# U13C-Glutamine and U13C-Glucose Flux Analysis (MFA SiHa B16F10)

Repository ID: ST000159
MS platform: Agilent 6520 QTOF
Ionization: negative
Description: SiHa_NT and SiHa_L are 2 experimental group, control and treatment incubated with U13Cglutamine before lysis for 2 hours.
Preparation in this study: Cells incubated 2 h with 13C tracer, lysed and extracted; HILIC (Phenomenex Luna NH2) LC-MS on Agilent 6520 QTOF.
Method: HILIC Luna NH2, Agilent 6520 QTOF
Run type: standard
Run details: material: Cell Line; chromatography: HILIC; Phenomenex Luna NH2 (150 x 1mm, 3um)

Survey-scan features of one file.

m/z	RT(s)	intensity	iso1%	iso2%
193.061	1542	3.0e3	-	-
318.892	1543	2.7e3	-	-
521.987	1547	3.3e3	-	-
137.942	1547	3.1e3	-	-
292.897	1548	7.3e4	-	-
154.953	1549	9.7e4	-	-
234.926	1549	1.0e4	-	-
276.884	1550	2.7e3	-	-
353.863	1554	6.5e3	-	-
265.009	1555	2.6e3	-	-
207.077	1556	2.0e4	-	-
331.004	1556	4.0e3	-	-
173.965	1557	1.7e4	-	-
413.873	1558	3.0e3	-	-
174.962	1559	1.4e4	-	-
336.906	1561	3.6e4	-	-
311.909	1561	6.4e3	-	-
195.040	1563	3.4e3	-	-
136.944	1564	2.2e4	-	-
275.114	1564	2.9e3	-	-
275.887	1576	2.5e3	-	-
514.952	1579	3.4e3	-	-
430.840	1580	1.4e4	-	-
432.838	1580	4.4e3	-	-
214.920	1580	4.4e3	-	-
345.019	1581	4.3e3	-	-
294.895	1582	1.4e4	-	-
331.003	1582	4.5e3	-	-
412.830	1583	1.5e4	28	-
310.907	1587	3.1e4	23	-
352.864	1588	2.4e4	-	-
354.862	1588	6.0e3	-	-
703.230	1589	3.4e3	-	-
370.874	1590	3.1e4	-	-
372.871	1590	8.2e3	-	-
413.835	1590	4.7e3	-	-
628.750	1590	2.8e3	57	-
196.910	1591	3.1e3	-	-
490.807	1592	1.0e4	-	-
492.805	1592	3.5e3	-	-
551.785	1592	2.9e3	-	-
233.930	1594	9.0e3	-	-
431.840	1595	4.8e3	-	-
371.874	1596	9.0e3	-	-
312.992	1596	7.8e3	-	-
285.053	1597	6.1e3	23	-
550.773	1597	5.4e3	40	-
293.897	1598	1.6e4	-	-
491.807	1598	3.9e3	-	-
410.090	1599	4.9e3	-	-
390.969	1599	4.4e3	-	-
414.830	1600	3.6e3	-	-
365.062	1602	4.0e3	-	-
410.589	1604	2.5e3	-	-
402.198	1611	2.6e3	-	-
432.266	1620	3.5e3	-	-
419.017	1626	3.2e3	-	-
235.188	1627	8.9e3	-	-
408.996	1627	2.6e3	-	-
349.031	1628	5.4e3	27	-
349.080	1628	5.2e3	-	-
427.007	1628	3.2e3	-	-
93.041	1629	4.9e4	7	-
248.978	1629	5.2e3	-	-
257.090	1630	4.5e3	-	-
475.302	1630	2.6e3	-	-
59.020	1631	7.1e4	-	-
271.107	1632	1.2e5	19	6
211.086	1632	9.3e4	16	-
289.064	1632	4.5e4	24	-
508.679	1633	7.0e3	53	-
295.164	1637	2.7e3	-	-
473.293	1637	2.5e3	-	-
265.155	1639	3.1e4	15	7
285.105	1642	3.3e4	25	-
255.240	1643	9.8e3	21	-
274.889	1643	2.9e3	-	-
361.196	1643	2.5e3	-	-
345.122	1645	7.9e3	-	-
287.106	1645	3.5e3	-	-
287.102	1650	2.5e3	-	-
466.167	1654	7.4e3	-	-
283.270	1656	1.8e4	21	-
467.161	1659	4.4e3	-	-
482.261	1661	5.5e3	-	-
543.104	1663	1.1e4	39	26
359.123	1663	6.5e3	34	-
451.167	1664	7.8e3	39	-
465.174	1665	3.9e4	35	14
468.167	1665	2.7e3	-	-
405.161	1666	1.9e5	31	12
441.137	1667	2.1e4	32	47
482.761	1668	3.1e3	-	-
361.194	1671	2.6e3	-	-
192.075	1674	3.4e3	-	-
174.064	1675	5.0e3	-	-
263.009	1676	2.1e4	-	-
271.103	1676	9.0e3	21	12
253.027	1676	6.5e3	-	-
234.928	1676	4.1e3	-	-
253.026	1678	5.9e3	-	-
352.862	1678	4.0e3	25	-
176.050	1679	1.0e4	-	-
265.008	1679	2.6e3	-	-
197.000	1680	3.6e3	-	-
194.915	1680	3.4e3	-	-
330.997	1681	3.4e3	26	-
345.017	1681	3.0e3	28	-
285.051	1682	6.3e3	20	-
318.153	1682	3.0e3	-	-
480.181	1686	3.5e3	-	-
286.918	1686	2.8e3	-	-
436.974	1687	2.7e3	-	-
291.105	1688	3.0e3	-	-
479.179	1690	8.7e3	42	23
334.149	1692	3.2e3	-	-
286.915	1696	2.6e3	-	-
416.273	1701	3.5e3	38	-
583.332	1702	3.4e3	45	-
585.345	1703	1.0e4	43	-
392.295	1712	1.5e4	-	-
275.112	1713	5.3e3	-	-
333.273	1713	4.4e3	24	-
194.912	1713	3.7e3	-	-
469.227	1713	2.7e3	-	-
264.012	1715	3.6e3	-	-
291.104	1715	3.2e3	-	-
195.038	1716	4.1e3	-	-
409.250	1717	1.1e4	35	-
331.272	1718	5.7e4	25	-
391.293	1718	5.6e4	-	-
377.277	1718	5.3e3	-	-
393.294	1718	5.3e3	-	-
600.238	1721	1.2e4	51	17
367.247	1721	3.8e3	32	-
286.916	1721	2.9e3	-	-
367.362	1722	3.9e3	28	-
635.212	1725	9.0e3	49	54
599.235	1726	2.6e4	-	-
177.046	1729	4.8e3	-	-
709.564	1729	2.6e3	62	-
330.996	1732	3.1e3	-	-
723.580	1739	3.8e3	-	-
659.202	1741	4.1e3	-	-
352.861	1746	2.7e3	-	-
271.103	1748	9.1e3	-	-
737.595	1749	5.2e3	57	-
329.294	1754	9.5e3	-	-
325.030	1757	2.6e3	-	-
291.102	1761	2.7e3	-	-
247.046	1762	3.8e3	-	-
253.024	1763	5.7e3	-	-
174.962	1765	4.2e3	-	-
208.075	1766	5.8e3	-	-
146.034	1766	4.0e3	-	-
265.151	1768	1.5e4	-	-
285.054	1768	5.4e3	-	-
156.951	1768	2.5e3	-	-
271.105	1769	8.8e3	-	-
264.012	1770	2.6e3	-	-
325.029	1771	3.0e3	-	-
196.998	1771	2.6e3	-	-
375.297	1772	2.8e3	-	-
390.315	1773	9.9e3	-	-
389.313	1780	3.4e4	-	-
329.291	1781	1.1e4	29	-
264.011	1781	2.7e3	-	-
334.147	1788	2.8e3	-	-
291.102	1794	3.0e3	-	-
255.236	1795	3.8e3	25	-
208.938	1796	3.0e3	-	-
209.072	1801	2.6e3	-	-
794.313	1803	2.6e3	-	-
793.311	1808	3.7e3	-	-
286.916	1813	3.6e3	-	-
765.625	1814	4.2e3	58	-
176.048	1819	1.1e4	-	-
248.976	1819	3.5e3	-	-
194.912	1819	3.3e3	-	-
283.267	1820	5.5e3	-	-
289.064	1821	6.8e3	-	-
193.059	1827	6.0e3	-	-
275.110	1828	4.7e3	-	-
195.038	1831	2.5e3	-	-
283.268	1845	4.7e3	-	-
211.080	1870	5.0e3	-	-
325.031	1871	3.6e3	22	-
209.072	1889	2.5e3	-	-
286.915	1894	3.4e3	-	-
291.104	1904	3.2e3	-	-
177.044	1908	4.7e3	-	-
249.040	1908	3.2e3	-	-
193.057	1910	7.0e3	17	-
194.911	1911	3.2e3	-	-
334.147	1914	2.8e3	-	-
247.046	1918	6.3e3	-	-
247.047	1924	5.8e3	-	-
325.032	1932	3.4e3	-	-
249.039	1935	2.7e3	-	-
247.047	1948	5.9e3	-	-
